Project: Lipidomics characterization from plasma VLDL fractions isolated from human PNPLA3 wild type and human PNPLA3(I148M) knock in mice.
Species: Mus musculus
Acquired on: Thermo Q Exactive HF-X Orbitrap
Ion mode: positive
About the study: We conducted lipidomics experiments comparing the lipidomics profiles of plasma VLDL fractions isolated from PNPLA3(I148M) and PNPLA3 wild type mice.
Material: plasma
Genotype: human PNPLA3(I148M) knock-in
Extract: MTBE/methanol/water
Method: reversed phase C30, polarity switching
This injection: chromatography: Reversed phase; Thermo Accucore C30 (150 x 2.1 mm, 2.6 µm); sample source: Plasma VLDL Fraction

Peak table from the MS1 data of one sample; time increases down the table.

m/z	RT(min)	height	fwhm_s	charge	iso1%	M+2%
299.2583	15.92	2.8e5	5	-	-	-
590.5513	15.96	8.6e5	5	1	39	-
612.5321	15.96	6.9e5	6	1	50	-
752.5582	15.96	2.5e5	6	-	-	-
226.0122	15.96	1.8e5	133	-	-	-
668.6179	15.98	1.8e5	15	-	-	-
778.5765	16.01	2.2e5	10	-	-	-
578.6605	16.01	1.9e5	5	-	-	-
395.3548	16.02	2.4e5	67	-	-	-
817.6431	16.02	1.9e5	11	-	-	-
746.5682	16.05	6.3e5	10	1	49	-
756.6360	16.05	3.8e5	7	1	55	-
798.6376	16.08	4.4e5	16	1	47	-
688.5216	16.08	2.3e5	248	-	-	-
325.1984	16.08	2.0e5	149	-	-	-
807.6367	16.09	2.7e5	10	-	-	-
822.6382	16.09	2.3e5	26	-	-	-
808.6720	16.14	3.6e5	5	1	47	-
535.5027	16.14	2.2e5	176	-	-	-
832.2418	16.15	1.1e6	6	1	76	66
565.5674	16.15	6.3e5	10	1	43	-
505.5098	16.15	5.1e5	160	-	-	-
587.5497	16.15	4.9e5	10	1	60	-
792.5917	16.15	2.7e5	8	1	60	-
872.6541	16.18	2.5e5	11	1	69	-
341.2663	16.22	3.1e5	57	-	-	-
311.1828	16.28	1.9e5	296	-	-	-
831.6961	16.31	3.2e5	8	1	56	-
756.5912	16.32	3.1e5	6	1	45	-
844.6884	16.32	1.8e5	5	-	-	-
717.5643	16.35	2.6e5	10	-	-	-
712.6094	16.35	2.5e5	10	1	62	-
265.0036	16.35	2.0e5	144	-	-	-
846.6384	16.38	8.9e5	13	1	59	-
821.6519	16.38	1.8e5	10	-	-	-
830.6073	16.42	6.7e5	7	1	55	-
780.5914	16.42	5.2e5	10	1	50	-
369.3514	16.42	2.3e5	9	-	-	-
606.5101	16.42	2.1e5	5	-	-	-
875.6734	16.44	2.4e5	14	-	-	-
